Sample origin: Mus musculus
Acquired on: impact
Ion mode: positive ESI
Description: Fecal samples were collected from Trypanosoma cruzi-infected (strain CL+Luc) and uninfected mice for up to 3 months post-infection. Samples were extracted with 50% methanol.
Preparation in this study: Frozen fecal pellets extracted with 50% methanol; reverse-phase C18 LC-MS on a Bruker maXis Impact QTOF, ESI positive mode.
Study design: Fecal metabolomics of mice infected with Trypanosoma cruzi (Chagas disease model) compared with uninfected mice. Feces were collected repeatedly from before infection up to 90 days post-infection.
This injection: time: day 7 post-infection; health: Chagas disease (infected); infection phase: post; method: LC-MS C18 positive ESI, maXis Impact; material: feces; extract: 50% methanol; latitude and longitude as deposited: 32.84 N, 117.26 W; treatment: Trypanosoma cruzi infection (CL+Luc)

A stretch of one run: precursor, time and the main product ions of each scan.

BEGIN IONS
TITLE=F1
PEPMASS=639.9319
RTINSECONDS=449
103.0448 16
103.0804 14
117.0971 57
131.0755 40
165.0989 11
175.1400 40
233.1787 16
279.2347 12
338.2115 11
339.2249 11
343.2268 22
355.2194 69
356.2267 20
357.2351 28
373.2298 20
375.2421 13
391.2053 13
449.2375 13
507.2812 15
606.3970 100
606.9009 43
613.4070 28
613.9127 22
623.3655 12
636.4253 31
636.9217 39
637.4241 26
638.3749 24
END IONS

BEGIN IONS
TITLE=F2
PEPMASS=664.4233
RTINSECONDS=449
117.0960 4
131.0764 4
133.0931 1
157.1067 1
157.1276 1
175.1377 3
255.1594 1
319.1385 1
343.2254 1
349.1898 1
377.1823 1
435.2325 2
493.2563 1
551.3018 1
609.3484 1
628.4112 4
628.9031 3
629.4153 1
635.4163 2
635.9214 1
636.4176 1
639.3730 2
643.3899 1
661.3802 1
661.4387 2
662.3871 2
662.4662 2
664.4213 100
END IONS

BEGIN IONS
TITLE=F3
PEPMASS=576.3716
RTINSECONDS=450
87.0480 1
103.0450 2
103.0823 1
115.0802 1
117.0979 3
118.1013 1
131.0769 4
132.0796 1
175.1347 2
259.1477 1
277.2197 1
313.2026 1
331.2198 1
357.2511 1
375.2044 1
491.2932 1
505.3304 1
540.3600 10
540.8585 7
541.3634 2
541.8651 2
547.3678 3
547.8677 1
573.3500 1
574.3857 1
576.3687 100
END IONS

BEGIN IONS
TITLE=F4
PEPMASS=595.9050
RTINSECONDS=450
87.0520 14
103.0453 26
117.0967 74
119.0734 11
131.0765 57
147.0705 12
157.1075 18
157.1273 12
175.1387 49
186.1316 12
233.1809 15
303.1454 19
313.2057 11
343.1701 13
361.1823 26
419.2273 27
457.3313 23
535.3139 18
562.3715 100
562.8744 55
563.3736 30
569.3820 47
569.8724 29
570.3746 13
593.3022 11
593.3557 16
594.3562 40
END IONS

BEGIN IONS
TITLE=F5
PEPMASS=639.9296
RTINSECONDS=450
81.0374 23
89.0674 24
103.0456 29
108.0926 20
115.0826 35
117.0967 86
131.0755 36
157.1105 24
175.1382 60
186.1286 35
233.1770 43
291.2157 20
313.1990 20
333.1581 20
355.2148 20
357.2407 19
449.2379 30
507.2752 30
565.3246 21
606.3987 80
606.8981 41
613.4083 73
613.9070 44
623.3605 23
636.4233 100
636.9227 42
637.4179 40
638.3770 31
END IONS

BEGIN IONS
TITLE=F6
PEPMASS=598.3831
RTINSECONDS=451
87.0520 1
99.0858 1
103.0449 1
117.0971 3
131.0763 1
175.1379 3
233.1793 1
303.1434 1
313.2017 1
361.1853 1
371.2370 1
389.2531 1
419.2292 2
477.2675 1
535.3090 1
562.3710 3
562.8712 1
563.3769 1
569.3799 2
569.8821 3
570.3880 1
593.3569 1
598.3817 100
END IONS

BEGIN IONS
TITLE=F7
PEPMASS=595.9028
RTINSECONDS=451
87.0517 14
103.0445 21
115.0812 15
117.0974 100
131.0762 35
147.0732 13
172.0935 13
175.1370 57
205.1109 18
233.1779 34
255.1610 13
303.1483 14
313.2044 28
331.2196 17
361.1867 36
419.2285 44
477.2669 36
478.2664 13
535.3095 33
536.3106 17
562.3711 50
562.8702 31
563.3743 24
569.3791 54
569.8839 48
592.3884 18
593.3542 32
594.3474 17
END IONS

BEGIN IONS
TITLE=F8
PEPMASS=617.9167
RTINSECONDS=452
99.0868 45
103.0459 56
115.0816 26
117.0981 85
131.0777 38
175.1384 79
233.1813 50
234.1846 24
313.2031 48
321.2415 32
347.1665 26
389.2603 34
405.2094 38
463.2460 38
521.2896 22
579.3347 31
580.3365 22
584.3836 96
584.8825 51
591.3991 100
591.8932 68
614.4039 66
614.9102 43
615.3993 36
616.3455 43
END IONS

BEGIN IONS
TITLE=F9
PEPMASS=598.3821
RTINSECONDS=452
99.0859 1
103.0459 2
117.0971 2
131.0763 1
147.0723 1
157.1096 1
175.1375 2
209.0984 1
255.1580 1
303.1437 1
313.1996 1
331.2145 1
361.1842 1
389.2500 1
419.2284 1
477.2692 1
535.3087 1
536.3140 1
562.3751 1
562.8705 1
563.3752 1
569.3781 2
569.8839 2
570.3835 1
593.3530 1
598.3817 100
END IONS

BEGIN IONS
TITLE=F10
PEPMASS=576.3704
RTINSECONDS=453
81.0385 1
87.0488 1
99.0864 1
103.0456 1
115.0839 1
117.0970 2
131.0764 1
157.1087 1
157.1289 1
175.1383 2
233.1806 1
255.1611 1
276.0675 1
317.1618 1
371.2408 1
375.2006 2
433.2393 1
447.2950 1
491.2840 1
540.3577 2
540.8618 1
547.3643 4
547.8671 1
549.3267 1
550.3237 1
574.3655 1
576.3684 100
END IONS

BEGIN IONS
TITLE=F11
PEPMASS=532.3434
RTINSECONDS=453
103.0811 2
117.0967 2
131.0762 8
133.1065 1
175.1371 1
194.1141 1
201.1002 1
230.1216 3
259.1435 3
389.2603 1
403.2312 2
429.2782 1
496.2544 1
496.3325 37
496.8327 21
497.3341 9
497.8356 1
519.3112 1
529.3403 2
532.3427 100
END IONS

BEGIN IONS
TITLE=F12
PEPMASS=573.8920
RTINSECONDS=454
87.0519 18
99.0865 29
103.0441 14
117.0973 100
131.0771 27
157.1089 14
175.1374 55
233.1792 23
313.2016 18
317.1590 17
375.2029 50
376.2010 14
389.2520 12
433.2476 39
434.2473 18
447.3004 14
491.2796 38
492.2929 13
540.3538 30
540.8539 15
547.3682 62
547.8722 28
548.3663 14
549.3229 38
570.3863 13
570.8842 15
571.3991 14
572.3355 21
END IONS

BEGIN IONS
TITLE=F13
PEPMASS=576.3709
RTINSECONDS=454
99.0846 1
103.0464 2
108.0919 1
115.0803 1
117.0977 2
131.0764 1
157.1104 1
175.1368 1
179.1040 1
276.0678 1
313.1994 1
317.1581 1
375.2005 2
389.2550 1
433.2437 1
487.3240 1
491.2856 1
540.3505 1
540.8585 1
541.3636 1
547.3680 3
547.8599 2
548.3691 1
549.3238 2
573.3644 1
576.3694 100
END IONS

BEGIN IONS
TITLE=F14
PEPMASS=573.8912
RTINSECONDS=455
87.0499 29
99.0880 42
103.0461 39
108.0925 19
117.0966 52
131.0780 25
157.1269 39
161.0858 40
175.1391 59
176.1434 18
233.1801 33
255.1593 26
276.0665 36
313.1978 19
317.1585 48
331.2092 24
375.2001 68
389.2581 24
433.2423 65
487.3269 24
491.2828 62
540.3610 47
547.3677 100
547.8661 45
549.3311 57
550.3396 21
570.3806 19
572.3358 23
END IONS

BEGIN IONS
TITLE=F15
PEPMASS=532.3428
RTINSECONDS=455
81.0788 1
87.0515 2
99.0877 2
103.0834 2
131.0759 9
142.9456 2
173.1390 1
345.1880 2
389.2531 1
403.2381 2
467.3127 2
496.3326 39
496.8354 25
497.3352 9
497.8388 2
519.3172 2
532.3431 100
END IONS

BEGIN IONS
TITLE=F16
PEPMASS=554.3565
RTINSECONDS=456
84.0881 1
103.0461 1
117.0600 1
117.0966 2
131.0760 1
175.1011 1
175.1391 2
223.1147 1
233.1783 1
255.1623 1
331.2176 1
389.2210 2
429.2905 1
447.2588 2
505.2951 1
518.3483 2
518.8453 2
525.3552 4
525.8555 3
526.3540 1
545.3680 1
546.3691 1
554.3557 100
END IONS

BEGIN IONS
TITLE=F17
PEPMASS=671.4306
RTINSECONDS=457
103.0805 4
117.0980 3
131.0487 1
131.0760 21
132.0807 1
189.1167 2
233.1805 1
261.2272 2
279.2350 5
374.1105 1
635.4162 17
635.9159 12
636.4244 6
636.9248 2
667.9010 1
668.3968 2
668.8996 1
669.4296 1
671.4308 100
END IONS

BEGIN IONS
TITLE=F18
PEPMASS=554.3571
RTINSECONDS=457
99.0876 1
117.0643 1
117.0969 2
142.9446 1
175.1364 1
233.1406 1
233.1810 1
331.1772 1
331.2093 1
389.2184 2
447.2548 1
447.2874 1
448.2673 1
505.2945 2
507.3420 1
518.3453 2
525.3525 5
525.8546 3
526.3610 2
554.3566 100
END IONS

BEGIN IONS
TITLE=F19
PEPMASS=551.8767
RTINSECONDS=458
59.0606 11
117.0601 16
117.0974 36
131.0737 18
135.1250 10
175.1399 30
313.2007 12
314.2088 12
331.1764 14
389.2184 23
389.2523 16
447.2604 19
505.2970 17
518.3425 18
525.3549 100
525.8541 35
526.3593 11
548.3563 17
548.8718 11
549.3679 13
END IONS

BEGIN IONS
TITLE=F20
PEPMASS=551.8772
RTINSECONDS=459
99.0878 21
117.0616 40
117.0968 41
121.1064 12
131.0751 25
157.1290 19
175.1027 13
175.1387 21
223.1135 13
233.1777 13
234.1429 14
255.1562 15
313.1975 14
331.1801 29
331.2131 13
371.2150 17
389.2188 48
447.2593 36
448.2698 15
505.2956 37
518.3494 22
525.3509 100
525.8580 54
526.3586 34
526.8578 12
END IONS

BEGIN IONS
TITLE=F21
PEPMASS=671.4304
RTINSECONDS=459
103.0809 2
115.0833 1
117.0972 4
131.0752 9
175.1385 5
189.1142 1
233.1815 2
279.2336 3
295.2360 1
333.1576 1
403.2339 1
635.4207 8
635.9216 6
636.4186 3
636.9313 2
642.4075 1
668.4011 2
669.4150 2
671.4312 100
END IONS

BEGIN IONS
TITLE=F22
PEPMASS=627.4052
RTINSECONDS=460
87.0506 1
103.0451 2
103.0810 2
115.0822 2
117.0974 2
131.0760 15
132.0806 2
175.1389 2
385.2196 1
561.3523 1
591.3900 14
591.8929 11
592.4003 5
625.4070 1
627.4019 100
END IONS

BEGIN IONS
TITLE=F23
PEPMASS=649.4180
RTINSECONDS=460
103.0452 1
103.0812 3
117.0983 4
131.0764 11
133.0943 1
175.1372 5
193.1205 1
405.2219 1
443.2688 1
501.2986 1
613.4033 11
613.9073 9
614.4058 3
620.9160 1
645.8802 1
646.4177 2
646.4724 1
647.4116 2
647.4496 3
649.4163 100
END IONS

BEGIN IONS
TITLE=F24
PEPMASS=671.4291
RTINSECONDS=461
87.0526 1
99.0854 1
103.0456 1
115.0814 1
117.0969 5
131.0764 2
133.0917 1
175.1383 5
207.1292 1
233.1777 2
275.1162 1
279.2350 1
313.1978 1
331.2142 1
333.1576 1
348.2886 1
389.2539 1
391.1974 2
449.2359 1
487.3222 1
623.3599 1
635.4135 2
635.9232 3
636.4179 1
642.4274 2
642.9213 1
671.4295 100
END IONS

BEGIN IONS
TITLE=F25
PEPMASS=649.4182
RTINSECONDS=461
81.0383 1
99.0862 1
103.0481 1
108.0925 1
117.0976 4
131.0765 5
132.0773 1
163.1008 1
175.1401 2
176.1387 1
233.1818 2
313.2055 1
335.2581 2
405.2152 1
447.2945 1
463.2498 1
613.4074 5
613.9109 4
614.4015 2
620.4099 1
620.9048 1
621.4158 1
637.3853 1
646.4035 1
647.4147 1
647.4575 1
649.4166 100
END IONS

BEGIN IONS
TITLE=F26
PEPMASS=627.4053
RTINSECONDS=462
79.0725 1
87.0544 1
99.0861 1
103.0454 1
103.0824 1
108.0928 1
115.0828 1
117.0968 4
131.0756 3
157.1143 1
175.1377 3
186.1307 1
233.1717 1
255.1633 1
335.1979 1
361.1873 2
362.1872 1
419.2299 1
591.3941 6
591.8959 5
592.3965 2
598.9034 1
599.4044 1
623.8714 1
624.3759 1
625.4438 1
627.4036 100
END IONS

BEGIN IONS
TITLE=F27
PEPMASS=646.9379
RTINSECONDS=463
99.0878 29
103.0469 50
115.0819 24
117.0970 100
131.0765 36
157.1273 30
175.1374 84
186.1294 27
233.1802 53
234.1832 18
255.1615 29
291.2218 26
313.2006 29
331.2143 16
347.1689 28
371.2398 32
389.2558 26
405.2234 25
463.2539 40
521.2985 28
579.3372 23
613.4054 46
613.9084 38
620.4180 46
620.9124 33
637.3793 30
643.4243 54
645.3590 16
END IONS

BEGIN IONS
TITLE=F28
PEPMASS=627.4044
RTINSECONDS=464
81.0391 1
99.0879 1
103.0446 1
117.0972 4
131.0767 1
147.0714 1
157.1108 1
157.1271 1
175.1377 2
186.1270 1
233.1803 1
255.1620 1
313.2040 1
361.1860 1
389.2504 1
419.2254 2
447.2900 1
477.2669 1
505.3380 1
535.3115 1
545.3638 1
591.3915 1
591.8968 1
593.3541 1
598.4014 2
598.9057 1
599.4063 1
627.4037 100
END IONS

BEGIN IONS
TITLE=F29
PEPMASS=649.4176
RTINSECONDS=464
81.0403 1
87.0509 1
99.0872 1
103.0467 1
117.0976 4
131.0769 1
157.1062 1
175.1385 3
186.1309 1
233.1806 1
255.1600 1
313.2039 1
347.1703 1
389.2551 1
405.2126 2
447.2968 1
463.2543 1
464.2595 1
521.2925 1
579.3405 1
613.4094 1
613.9037 1
620.4089 2
620.9185 2
621.4188 1
637.3794 2
638.3740 1
649.4168 100
END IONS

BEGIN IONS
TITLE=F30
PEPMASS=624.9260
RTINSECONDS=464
87.0515 18
103.0452 33
115.0818 26
117.0957 97
131.0764 28
147.0716 21
157.1268 23
175.1377 100
186.1294 19
233.1806 32
255.1611 20
313.2031 25
361.1874 47
371.2454 19
389.2598 32
419.2267 63
447.2936 21
477.2687 38
535.3109 42
591.3940 39
591.8925 27
593.3483 39
594.3571 19
598.4039 68
598.9030 62
621.4238 39
621.9161 16
622.0295 66
END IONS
